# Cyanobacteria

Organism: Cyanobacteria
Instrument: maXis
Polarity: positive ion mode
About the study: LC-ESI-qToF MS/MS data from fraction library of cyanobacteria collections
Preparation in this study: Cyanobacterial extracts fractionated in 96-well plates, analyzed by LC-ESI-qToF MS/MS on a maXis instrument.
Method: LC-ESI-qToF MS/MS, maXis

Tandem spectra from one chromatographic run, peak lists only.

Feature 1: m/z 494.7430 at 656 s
Ion m/z = 140.0757; 156.9849; 198.0957; 226.9531; 239.0687; 243.1003; 257.0725; 276.9237; 294.9453; 305.1494; 357.9132; 362.9314; 385.7744; 391.2925; 401.9554; 411.3842; 427.2776; 432.3140; 435.2023; 441.2918; 453.3055; 454.2973; 454.4287; 455.3108; 456.1651; 456.3175; 457.1193; 463.2740; 491.2949; 492.2328; 492.2944; 492.5065; 492.5531; 493.2181
I(rel) = 19; 20; 22; 100; 19; 20; 17; 15; 15; 28; 21; 31; 16; 16; 17; 17; 20; 16; 19; 19; 19; 17; 17; 48; 22; 39; 17; 19; 12; 23; 18; 18; 39; 15

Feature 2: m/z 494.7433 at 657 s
Ion m/z = 125.1497; 154.0254; 158.9637; 180.9563; 226.9501; 242.2828; 271.3212; 294.9390; 295.0244; 315.1612; 348.1276; 362.9285; 380.8169; 403.2382; 425.1330; 430.9110; 435.2286; 453.2985; 453.7985; 455.3147; 456.3179; 457.1403; 463.7879; 473.6825; 491.3051; 491.4569; 492.3064; 492.5458; 492.8128
I(rel) = 23; 17; 19; 21; 79; 24; 16; 31; 19; 19; 16; 40; 23; 19; 16; 16; 16; 17; 15; 100; 54; 16; 24; 21; 11; 14; 17; 50; 19

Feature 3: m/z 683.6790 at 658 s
Ion m/z = 150.1280; 151.0716; 158.9610; 188.9929; 200.9490; 216.9281; 226.9493; 244.1352; 244.9691; 250.2508; 264.1363; 268.2623; 269.1461; 271.9115; 308.1466; 346.1259; 346.2184; 407.2033; 434.3076; 438.0183; 447.9303; 459.2229; 517.3692; 574.3222; 578.0187; 613.3439; 625.9528; 628.4558; 637.3138; 642.3920; 643.3000; 648.4425; 664.4338; 668.5843; 680.4794; 681.4588
I(rel) = 66; 55; 68; 56; 48; 47; 53; 55; 60; 48; 54; 54; 59; 51; 48; 56; 51; 47; 62; 54; 61; 66; 62; 47; 51; 86; 54; 100; 47; 52; 49; 52; 80; 61; 64; 80

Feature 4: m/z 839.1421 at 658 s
Ion m/z = 226.9518; 227.9515; 250.2571; 347.2558; 362.9356; 430.9073; 447.3452; 452.1893; 457.1956; 466.3538; 487.4126; 497.3127; 506.2557; 522.5822; 537.3168; 561.3050; 566.8896; 569.3243; 570.4711; 571.3420; 584.3551; 626.3592; 658.4190; 665.4214; 667.4002; 668.3734; 681.4612; 707.4429; 708.4301; 771.4956; 772.5014; 817.5367; 818.5477; 835.5538; 836.5600; 837.5703
I(rel) = 100; 10; 10; 13; 15; 19; 13; 10; 10; 12; 15; 52; 12; 10; 10; 11; 26; 14; 10; 13; 14; 18; 10; 11; 16; 10; 11; 12; 18; 15; 15; 14; 15; 72; 55; 36

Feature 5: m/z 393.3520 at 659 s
Ion m/z = 158.9650; 168.0350; 215.0885; 226.9550; 231.1375; 239.0970; 252.0573; 254.8797; 316.1684; 336.1885; 390.1803; 391.2789
I(rel) = 100; 39; 33; 58; 31; 42; 40; 31; 37; 31; 31; 40

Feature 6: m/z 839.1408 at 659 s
Ion m/z = 226.9512; 227.9452; 331.1404; 351.3260; 371.1664; 373.1060; 419.3166; 430.9128; 447.3376; 451.1920; 497.3077; 498.3147; 561.3061; 566.8909; 569.3354; 615.3643; 626.3652; 627.3652; 628.3636; 628.3710; 632.4902; 634.8766; 655.4017; 656.4005; 660.8377; 702.8754; 703.8702; 707.4327; 708.4420; 709.4274; 770.8472; 818.5359; 834.5803; 835.5496; 836.5629; 837.5612
I(rel) = 73; 9; 9; 18; 17; 9; 10; 19; 12; 11; 21; 19; 16; 21; 18; 12; 37; 15; 14; 17; 11; 19; 11; 10; 11; 19; 12; 20; 14; 12; 17; 9; 14; 100; 51; 21

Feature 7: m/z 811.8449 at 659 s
Ion m/z = 175.1473; 209.1913; 222.1192; 226.9490; 239.1462; 243.0481; 250.8773; 264.9321; 265.9695; 271.1342; 301.0937; 313.2701; 314.2749; 333.2292; 343.2176; 359.2855; 377.2683; 379.1837; 385.1793; 393.2953; 405.1138; 497.3076; 528.2964; 561.2932; 569.3347; 639.4396; 655.4883; 657.4407; 709.4635; 741.5789; 742.5508; 790.5687; 793.5484; 808.5560; 809.0303; 809.7587
I(rel) = 31; 33; 28; 100; 28; 34; 35; 26; 32; 26; 40; 74; 26; 30; 28; 31; 25; 31; 29; 26; 28; 99; 26; 27; 58; 30; 37; 28; 59; 42; 27; 26; 48; 34; 28; 29

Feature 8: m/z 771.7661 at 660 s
Ion m/z = 158.9635; 159.9680; 207.1382; 216.9272; 226.9505; 243.1281; 243.2118; 256.9607; 274.1855; 291.1299; 295.0505; 313.1498; 313.2724; 336.2569; 362.9324; 369.2716; 399.1871; 401.2653; 430.2890; 430.9145; 494.5704; 498.8994; 500.4017; 546.0622; 566.8829; 569.3242; 622.2174; 634.8765; 662.7194; 675.8812; 702.8577; 728.4957; 734.7654; 768.5216; 769.4885; 769.5402
I(rel) = 29; 16; 19; 19; 69; 16; 17; 17; 16; 16; 16; 16; 22; 17; 47; 20; 20; 18; 17; 47; 16; 100; 30; 17; 83; 20; 16; 42; 21; 17; 18; 16; 16; 17; 26; 24

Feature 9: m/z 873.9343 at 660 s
Ion m/z = 226.9516; 259.9097; 260.8633; 299.1797; 313.1252; 315.1589; 315.1882; 326.1768; 329.1639; 333.1120; 349.2408; 362.9332; 415.2591; 438.4995; 439.5063; 441.2954; 442.3033; 452.2298; 453.2840; 455.3098; 456.3163; 457.2788; 458.2736; 488.2764; 489.3145; 553.2739; 583.2471; 605.8951; 648.5008; 720.5587; 730.8121; 733.3962; 741.9290; 811.5475; 869.7120; 870.5357
I(rel) = 18; 6; 6; 7; 8; 7; 7; 7; 6; 8; 6; 8; 6; 19; 23; 77; 36; 6; 6; 100; 40; 10; 6; 7; 6; 6; 9; 8; 7; 8; 6; 6; 7; 7; 9; 8

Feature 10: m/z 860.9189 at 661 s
Ion m/z = 158.9597; 191.0739; 200.9595; 226.9463; 227.0023; 229.0333; 233.9069; 246.2029; 253.1919; 293.1806; 301.1826; 315.1598; 316.1568; 317.1604; 322.1318; 326.1582; 362.9280; 373.1081; 388.8872; 427.2634; 438.5002; 439.5038; 441.2973; 442.2990; 456.7982; 475.3232; 511.2441; 511.3611; 597.3382; 605.3201; 693.4046; 787.2412; 833.5230; 833.5788; 857.5955; 859.3163
I(rel) = 9; 6; 5; 11; 5; 5; 6; 6; 5; 4; 4; 5; 6; 4; 5; 5; 4; 4; 6; 4; 8; 10; 100; 25; 4; 5; 5; 5; 5; 5; 5; 5; 5; 5; 5; 4

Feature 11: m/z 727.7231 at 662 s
Ion m/z = 143.0227; 150.1211; 151.0367; 164.9255; 175.0282; 189.0878; 202.1259; 215.0965; 226.8493; 226.9505; 230.1486; 232.9127; 252.8651; 265.9653; 287.1039; 293.1430; 294.9547; 300.9684; 353.1632; 359.0090; 371.1588; 409.2960; 456.8446; 460.9279; 473.3773; 488.8698; 523.8724; 540.9548; 593.0032; 660.2524; 664.4565; 696.0421; 710.5471; 725.4310; 725.4517; 726.1558
I(rel) = 46; 100; 46; 45; 55; 42; 52; 42; 46; 76; 42; 54; 48; 63; 43; 45; 52; 52; 48; 53; 49; 55; 47; 48; 77; 47; 62; 42; 46; 46; 42; 42; 45; 63; 97; 52

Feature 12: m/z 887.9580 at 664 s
Ion m/z = 49.0375; 151.0759; 158.9626; 226.9562; 249.7969; 257.2128; 265.9567; 266.9724; 313.2719; 355.2194; 362.9239; 369.1151; 371.1605; 387.0886; 409.8199; 426.1924; 430.9163; 455.3120; 456.3163; 469.2915; 471.3065; 477.2123; 493.3634; 495.3497; 498.9096; 522.5975; 523.5997; 578.3086; 687.7424; 815.5212; 816.5336; 817.5466; 818.5533; 819.5674; 821.2759; 885.3228
I(rel) = 8; 8; 9; 14; 7; 9; 11; 7; 8; 7; 11; 7; 8; 9; 8; 7; 9; 100; 54; 7; 9; 7; 8; 8; 7; 7; 9; 7; 7; 7; 9; 22; 11; 15; 8; 9

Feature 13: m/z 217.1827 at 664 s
Ion m/z = 173.1042; 199.1332; 215.1232
I(rel) = 37; 36; 100

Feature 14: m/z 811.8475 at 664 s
Ion m/z = 185.0387; 201.0321; 226.9515; 254.1554; 301.0879; 360.1051; 373.1118; 377.2644; 385.1823; 386.1769; 391.2742; 430.9022; 457.2039; 461.3633; 462.3520; 469.9332; 485.2285; 497.3061; 498.3117; 499.2620; 513.2623; 555.3133; 569.3287; 570.3296; 583.3425; 597.3590; 611.3822; 626.4013; 639.4052; 681.4145; 695.4449; 791.5124; 793.5396; 794.5454; 809.5759; 809.5920
I(rel) = 26; 44; 48; 23; 92; 25; 76; 37; 89; 31; 37; 33; 40; 33; 28; 28; 29; 100; 54; 34; 37; 41; 75; 42; 36; 31; 40; 28; 59; 49; 33; 31; 51; 24; 24; 49

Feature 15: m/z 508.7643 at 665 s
Ion m/z = 128.1520; 133.0795; 142.0631; 214.2018; 229.1569; 243.2492; 245.0025; 256.2660; 256.2982; 257.2671; 270.3085; 298.3201; 305.1077; 305.9806; 369.1801; 369.3903; 371.9300; 400.2498; 421.1949; 437.2384; 439.2043; 439.2794; 441.2965; 442.2834; 454.5008; 459.3791; 460.0872; 471.8077; 505.3366; 506.4241
I(rel) = 42; 38; 46; 37; 67; 39; 48; 42; 37; 61; 36; 41; 52; 38; 45; 61; 41; 36; 36; 47; 36; 37; 100; 48; 50; 56; 36; 41; 52; 44

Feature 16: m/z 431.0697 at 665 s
Ion m/z = 127.1606; 141.1657; 149.0223; 150.0237; 151.0784; 158.9593; 159.9706; 179.9721; 226.9509; 227.9572; 265.1679; 293.1706; 315.1609; 320.8694; 327.1472; 327.1976; 331.2591; 340.3595; 362.9270; 385.3134; 386.9124; 387.0063; 387.1277; 415.2428; 429.1676; 429.3137
I(rel) = 8; 7; 12; 7; 7; 17; 9; 6; 100; 11; 9; 6; 6; 7; 6; 8; 7; 7; 6; 7; 6; 6; 7; 4; 9; 15

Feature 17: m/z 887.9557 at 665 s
Ion m/z = 158.9655; 212.9486; 217.1091; 233.1742; 301.2138; 315.1601; 320.8619; 329.0826; 336.9324; 339.1382; 374.1243; 387.2412; 430.9184; 438.4961; 439.4981; 455.3119; 456.3150; 457.3153; 472.2979; 508.5525; 532.3088; 540.4650; 592.8149; 663.4626; 684.5163; 719.5820; 721.3978; 745.4943; 753.6107; 790.6003; 817.5333; 819.5627; 821.5748; 823.5867; 885.7814; 886.3116
I(rel) = 6; 5; 5; 4; 4; 4; 6; 6; 4; 5; 4; 5; 5; 4; 7; 100; 29; 8; 4; 5; 5; 6; 5; 5; 5; 4; 5; 4; 4; 5; 10; 8; 6; 7; 4; 4

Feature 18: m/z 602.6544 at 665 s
Ion m/z = 58.9397; 151.0375; 158.9642; 173.0782; 173.1330; 207.0649; 225.0719; 226.9471; 236.2529; 243.1189; 265.9556; 287.1109; 295.8544; 328.9238; 329.1043; 362.9272; 364.1662; 378.1877; 379.1946; 395.1511; 401.9351; 403.2595; 412.2725; 429.2786; 460.3383; 490.3081; 491.3174; 493.2932; 494.3760; 517.2407; 535.4395; 559.5585; 588.5353; 594.4001; 600.3286; 600.4233
I(rel) = 19; 17; 19; 100; 24; 32; 40; 42; 21; 17; 17; 19; 20; 19; 23; 18; 20; 21; 20; 23; 26; 18; 17; 17; 28; 32; 24; 18; 18; 19; 18; 33; 22; 21; 26; 24

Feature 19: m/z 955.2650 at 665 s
Ion m/z = 181.0842; 219.0925; 226.9558; 227.9537; 243.9370; 265.9610; 283.0896; 375.2489; 393.7838; 423.2565; 458.2625; 479.9850; 488.3909; 498.3078; 522.5947; 522.6637; 523.5981; 524.6022; 524.8177; 536.6372; 551.7449; 602.4798; 615.4467; 625.2141; 636.7592; 668.4688; 672.5080; 750.4460; 770.8591; 817.5811; 822.5992; 872.8369; 896.7942; 928.2758; 951.6108; 953.6823
I(rel) = 5; 5; 5; 5; 5; 5; 5; 5; 5; 5; 5; 5; 5; 5; 100; 9; 26; 11; 5; 5; 5; 5; 6; 6; 5; 5; 5; 5; 5; 5; 5; 5; 5; 6; 7; 12

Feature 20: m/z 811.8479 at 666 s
Ion m/z = 184.0368; 185.0404; 201.0374; 226.9534; 243.0827; 301.0905; 313.2733; 315.1022; 371.1637; 373.1130; 385.1829; 386.1910; 401.1411; 415.1538; 429.1758; 430.1757; 443.1817; 461.3593; 485.2345; 497.3102; 498.3099; 513.2778; 537.3184; 555.3152; 569.3280; 570.3339; 583.3413; 597.3594; 611.3691; 639.4072; 640.4199; 669.4169; 681.4283; 695.4233; 793.5447; 794.5350
I(rel) = 21; 33; 25; 21; 18; 99; 20; 33; 20; 100; 61; 23; 24; 21; 32; 22; 30; 37; 33; 86; 33; 24; 23; 27; 83; 33; 35; 26; 30; 34; 32; 19; 18; 23; 30; 24

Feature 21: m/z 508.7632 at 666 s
Ion m/z = 102.0914; 116.1062; 165.1330; 194.1173; 215.0884; 217.1212; 240.9402; 254.2796; 257.2740; 270.3177; 271.1766; 280.8050; 283.1806; 284.2932; 308.9048; 318.7952; 341.7638; 422.2182; 427.2783; 438.2432; 441.2952; 442.2971; 442.3381; 444.1268; 447.7823; 459.3800; 475.3027; 494.4876; 505.2706; 505.5345; 506.8282
I(rel) = 72; 59; 84; 67; 64; 77; 64; 64; 83; 100; 61; 77; 67; 59; 70; 61; 69; 75; 64; 61; 64; 100; 66; 70; 77; 72; 80; 61; 61; 62; 69

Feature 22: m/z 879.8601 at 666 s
Ion m/z = 156.0393; 158.9608; 201.0368; 260.0997; 265.9607; 299.0689; 301.0914; 301.2253; 341.2075; 343.2319; 373.1071; 385.1834; 442.2937; 447.4329; 455.3174; 461.3649; 484.3220; 497.3054; 498.3096; 522.5951; 523.5850; 537.2993; 569.3255; 576.4452; 639.4214; 669.4310; 794.5552; 811.5593; 812.5620; 813.5673; 813.8589; 817.5370; 833.5342; 834.5354; 836.5528; 877.5615
I(rel) = 13; 15; 12; 9; 12; 20; 12; 13; 21; 9; 15; 12; 12; 13; 8; 14; 10; 22; 14; 14; 12; 27; 12; 12; 19; 12; 11; 100; 44; 9; 9; 10; 34; 18; 10; 12

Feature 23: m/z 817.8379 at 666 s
Ion m/z = 184.0633; 259.0803; 268.0827; 301.0901; 303.0301; 305.0990; 305.2091; 321.2761; 349.8220; 360.2590; 385.2243; 402.2912; 420.3397; 430.1869; 430.9099; 448.3845; 455.3038; 464.9234; 482.3908; 487.2449; 497.3078; 499.3173; 558.3054; 561.3094; 562.3352; 599.3497; 636.5509; 752.7112; 758.8813; 787.4832; 797.5992; 813.5651; 814.5743; 815.0491; 815.5150; 816.0798
I(rel) = 14; 12; 16; 14; 14; 12; 12; 18; 12; 13; 12; 12; 14; 14; 12; 12; 22; 12; 14; 12; 40; 18; 13; 42; 12; 12; 13; 14; 12; 17; 12; 70; 44; 16; 100; 13

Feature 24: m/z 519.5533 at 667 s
Ion m/z = 111.1183; 162.0589; 179.9164; 202.0418; 202.0842; 215.1293; 237.1534; 270.3148; 271.3200; 295.1022; 297.0061; 349.1823; 381.0732; 385.1946; 385.9394; 407.2400; 408.2434; 408.7943; 417.3672; 439.7476; 441.3429; 455.2699; 455.3152; 458.2380; 477.3138; 478.3195; 485.2927; 490.8002; 503.3126; 513.0466; 517.2736; 517.3694; 517.4506; 517.5607
I(rel) = 22; 18; 18; 18; 22; 25; 18; 100; 24; 20; 19; 26; 18; 18; 25; 32; 27; 24; 18; 21; 19; 21; 28; 18; 20; 25; 19; 22; 25; 22; 21; 43; 26; 21

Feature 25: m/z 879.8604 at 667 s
Ion m/z = 158.9634; 201.0381; 226.9507; 259.0796; 265.9597; 299.0719; 300.0716; 301.0890; 301.2071; 341.2076; 360.1061; 373.1110; 377.2646; 385.1834; 392.2897; 457.2066; 461.3712; 486.2282; 497.3072; 498.3146; 537.2921; 556.3237; 569.3276; 570.3552; 583.3320; 597.3619; 639.4106; 669.4185; 793.5389; 811.5515; 812.5586; 813.5541; 833.5373; 834.5361; 835.5499; 877.5580
I(rel) = 11; 11; 19; 13; 11; 13; 12; 13; 11; 11; 12; 38; 11; 22; 11; 10; 11; 11; 34; 10; 23; 12; 16; 14; 12; 12; 15; 11; 13; 100; 58; 23; 48; 24; 19; 29

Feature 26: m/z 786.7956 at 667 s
Ion m/z = 122.1011; 139.0559; 158.9659; 161.1306; 166.1292; 181.1462; 190.8985; 200.9516; 204.0908; 226.1545; 226.9496; 243.9499; 251.1232; 270.1947; 284.1573; 300.1598; 313.2640; 318.1699; 328.1545; 346.1786; 377.2759; 413.2476; 449.0801; 472.8942; 517.4456; 610.9252; 614.3765; 667.4625; 668.4704; 718.5540; 726.4922; 727.4981; 765.8090; 783.5627; 784.0645; 784.5194
I(rel) = 24; 26; 37; 28; 27; 28; 24; 30; 54; 27; 44; 27; 27; 25; 25; 54; 25; 34; 31; 29; 26; 25; 30; 28; 27; 27; 41; 41; 25; 26; 100; 36; 31; 42; 26; 28

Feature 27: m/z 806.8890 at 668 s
Ion m/z = 185.0434; 226.9534; 229.1454; 243.0791; 301.0882; 313.2716; 315.1021; 319.2631; 337.2731; 338.2807; 341.1169; 373.1062; 377.2642; 385.1849; 387.1248; 413.1774; 415.1586; 429.1723; 443.1917; 457.2032; 461.3579; 467.3655; 485.2384; 497.3090; 498.3109; 499.2435; 513.2969; 537.3053; 555.3277; 569.3278; 597.3711; 611.3839; 639.4064; 737.5098; 738.5410; 793.5490
I(rel) = 65; 23; 26; 32; 81; 31; 30; 23; 29; 25; 30; 94; 59; 44; 34; 42; 44; 32; 33; 41; 40; 23; 24; 82; 46; 26; 21; 35; 32; 100; 48; 21; 57; 26; 31; 38

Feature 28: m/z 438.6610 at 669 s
Ion m/z = 116.0503; 158.9657; 167.0303; 186.2262; 214.2525; 215.2516; 226.9457; 235.0528; 242.2785; 243.2836; 261.0887; 270.3156; 301.1313; 305.1636; 315.1618; 331.2485; 333.9191; 351.2447; 357.1593; 371.1646; 372.1662; 372.2298; 384.2990; 393.7368; 395.8043; 397.2901; 406.2088; 411.4855; 421.9276; 422.4100; 423.4247; 428.9823; 436.5360
I(rel) = 32; 35; 69; 39; 54; 33; 37; 36; 43; 38; 47; 31; 40; 33; 36; 35; 32; 39; 32; 33; 100; 38; 32; 32; 32; 35; 47; 34; 40; 43; 39; 35; 34

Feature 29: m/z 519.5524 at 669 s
Ion m/z = 133.1003; 213.1521; 226.9337; 227.2005; 243.9512; 270.3134; 271.3250; 292.8712; 317.9854; 325.2143; 337.8756; 374.1901; 407.2448; 408.2447; 437.1973; 437.2305; 443.0326; 449.2608; 455.3088; 471.2638; 485.3309; 487.7145; 490.8304; 497.0122; 498.7036; 500.2778; 516.5152; 517.2363; 517.2952; 517.3660; 517.8627
I(rel) = 19; 17; 17; 19; 25; 100; 19; 19; 24; 18; 18; 17; 65; 22; 18; 20; 28; 18; 29; 18; 19; 18; 21; 19; 18; 20; 19; 31; 22; 55; 18

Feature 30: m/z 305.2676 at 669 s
Ion m/z = 170.0810; 233.1744; 237.9873; 271.2026; 302.1714; 303.1061; 303.1441
I(rel) = 39; 39; 36; 32; 41; 40; 100

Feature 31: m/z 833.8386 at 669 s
Ion m/z = 183.0684; 199.1081; 200.9479; 226.9510; 277.1326; 314.2956; 353.7924; 359.2624; 369.1192; 371.1212; 373.1010; 376.4257; 385.1824; 400.2173; 405.3535; 413.3603; 429.1697; 430.9127; 443.1708; 494.3853; 497.2539; 497.3107; 498.3166; 498.8879; 523.3264; 566.8805; 589.3520; 625.3539; 626.3577; 627.3605; 702.8704; 707.4338; 815.5391; 816.5281; 831.4117; 831.5566
I(rel) = 7; 8; 8; 53; 9; 8; 8; 10; 8; 8; 8; 9; 11; 9; 8; 8; 11; 8; 8; 9; 9; 14; 10; 9; 11; 17; 8; 100; 51; 9; 21; 8; 11; 9; 9; 8

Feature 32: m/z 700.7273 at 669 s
Ion m/z = 90.9743; 150.0897; 158.9630; 174.1347; 190.1348; 226.9509; 227.9389; 252.8695; 256.1276; 264.2715; 265.1390; 274.1400; 278.2831; 285.1255; 290.1230; 320.1474; 321.1509; 348.2122; 362.9262; 416.2004; 417.2071; 430.9145; 446.2459; 469.9430; 484.3195; 498.8950; 528.3221; 565.3489; 566.8864; 588.3609; 632.5043; 640.4494; 641.4583; 642.4733; 662.4335; 697.4451
I(rel) = 15; 14; 51; 16; 15; 66; 17; 17; 25; 21; 14; 43; 18; 15; 15; 44; 21; 26; 14; 22; 15; 100; 14; 16; 14; 40; 31; 15; 18; 20; 16; 15; 22; 15; 17; 14

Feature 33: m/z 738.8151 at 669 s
Ion m/z = 148.1145; 158.9581; 160.9789; 181.1218; 223.1639; 226.7419; 226.9491; 229.0878; 243.0757; 250.1526; 253.0847; 265.9699; 291.1949; 317.2408; 321.2615; 342.0431; 397.2307; 401.9876; 430.9030; 432.9144; 437.2305; 467.3199; 469.9214; 493.0414; 498.9142; 522.5809; 540.8912; 602.9591; 637.4378; 668.8708; 673.9180; 706.5816; 726.5058; 734.5455; 734.8636; 735.4774
I(rel) = 48; 100; 56; 42; 48; 68; 76; 44; 57; 45; 42; 47; 47; 47; 44; 43; 43; 46; 54; 54; 68; 45; 89; 45; 45; 44; 49; 46; 46; 46; 45; 43; 49; 62; 62; 70

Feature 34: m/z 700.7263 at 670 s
Ion m/z = 157.1448; 158.9624; 200.1428; 207.9699; 226.9508; 227.9582; 228.1404; 240.1378; 246.1446; 247.1284; 247.1566; 252.8760; 271.0816; 274.1418; 292.1558; 303.1512; 306.1831; 312.2991; 320.1459; 321.1589; 339.9344; 362.9314; 430.8702; 430.9123; 432.9355; 442.3130; 482.2728; 498.8990; 528.3233; 588.3538; 640.4499; 669.4492; 672.9840; 697.4448; 697.5168; 698.5465
I(rel) = 23; 91; 22; 20; 98; 23; 19; 20; 24; 20; 18; 20; 36; 25; 21; 18; 18; 18; 31; 26; 18; 38; 19; 100; 21; 19; 18; 50; 36; 43; 43; 18; 19; 30; 20; 22

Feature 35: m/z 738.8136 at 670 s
Ion m/z = 158.9617; 180.8891; 226.9489; 227.9631; 235.0957; 243.1159; 265.9563; 270.9833; 272.1801; 297.0780; 309.1553; 310.9538; 317.1773; 321.0978; 324.0495; 329.1302; 331.0605; 362.9252; 394.2308; 438.4924; 440.1940; 469.9477; 479.3279; 484.3429; 498.9007; 578.5106; 601.3582; 625.5187; 652.4706; 656.9303; 731.4702; 734.5731; 735.3444; 735.4666; 735.5197; 736.5083
I(rel) = 47; 42; 86; 46; 48; 47; 59; 60; 63; 44; 53; 47; 49; 52; 45; 43; 46; 68; 44; 43; 48; 53; 44; 60; 48; 48; 42; 44; 46; 43; 44; 42; 48; 100; 48; 63

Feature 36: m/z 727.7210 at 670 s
Ion m/z = 122.0936; 150.1264; 151.1374; 158.9658; 212.1629; 221.1120; 226.9552; 230.1101; 262.2566; 275.1622; 280.2699; 295.1948; 304.1914; 309.0901; 320.8673; 331.1728; 392.2304; 440.5238; 441.3427; 459.3330; 507.3657; 524.8262; 557.4248; 579.8849; 596.8777; 639.3587; 658.3598; 683.4380; 685.4208; 685.4535; 686.4360; 724.4378; 724.5632; 725.4380; 725.4603; 725.5000
I(rel) = 46; 42; 54; 69; 38; 38; 65; 40; 50; 38; 46; 43; 59; 59; 42; 44; 41; 49; 39; 48; 40; 57; 44; 48; 57; 42; 60; 49; 100; 56; 55; 40; 60; 49; 39; 67

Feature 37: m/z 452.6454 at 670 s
Ion m/z = 130.1534; 149.0265; 181.9530; 182.1114; 187.0909; 226.2510; 227.9571; 254.2764; 256.2537; 256.9677; 257.2675; 270.3254; 350.1570; 352.1591; 383.2936; 392.2383; 394.2505; 413.2838; 416.2824; 429.6546
I(rel) = 64; 66; 64; 61; 78; 64; 76; 69; 81; 73; 61; 75; 95; 68; 61; 86; 73; 71; 61; 100

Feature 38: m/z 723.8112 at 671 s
Ion m/z = 107.9593; 149.0192; 149.0605; 158.9642; 184.8929; 243.9421; 256.1328; 273.1756; 283.1470; 295.1504; 312.9464; 314.1971; 333.9485; 376.2124; 407.2388; 438.4841; 456.8275; 509.3575; 529.4263; 562.5947; 566.5043; 573.4728; 592.4866; 640.9395; 651.9167; 661.3643; 685.4316; 686.4392; 691.4481; 703.4969; 719.7488; 719.8144; 720.8435; 721.4644; 721.5228; 721.5674
I(rel) = 39; 46; 55; 52; 34; 38; 44; 39; 37; 33; 34; 38; 37; 40; 37; 39; 34; 35; 38; 38; 46; 36; 46; 36; 46; 33; 100; 62; 34; 37; 42; 48; 45; 71; 67; 72

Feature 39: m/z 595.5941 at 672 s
Ion m/z = 158.1142; 166.1472; 173.0777; 198.1410; 200.1092; 210.0440; 214.1516; 226.9525; 270.2123; 270.3158; 294.2182; 311.2384; 311.9268; 325.2591; 337.2817; 362.9263; 383.0798; 458.3489; 506.3359; 506.5732; 523.4510; 525.2831; 526.2914; 528.7859; 531.2779; 533.3436; 538.3270; 538.5901; 547.2659; 548.6428; 558.5627; 563.3505; 591.4899; 593.3762; 593.5406; 593.6136
I(rel) = 12; 10; 20; 12; 11; 10; 10; 34; 9; 10; 10; 9; 12; 27; 10; 21; 10; 10; 12; 12; 11; 13; 27; 10; 14; 9; 13; 17; 10; 12; 14; 17; 10; 21; 100; 10

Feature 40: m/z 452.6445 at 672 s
Ion m/z = 113.1135; 173.0759; 175.0210; 177.1146; 179.1088; 184.8904; 189.0146; 228.2415; 231.0771; 256.2603; 259.1125; 261.3046; 264.8836; 266.9959; 311.1331; 315.1539; 346.8997; 393.2084; 413.2599; 414.2555; 414.3770; 450.2574
I(rel) = 74; 86; 88; 83; 69; 62; 71; 72; 81; 76; 91; 79; 78; 64; 69; 72; 84; 72; 100; 67; 72; 67
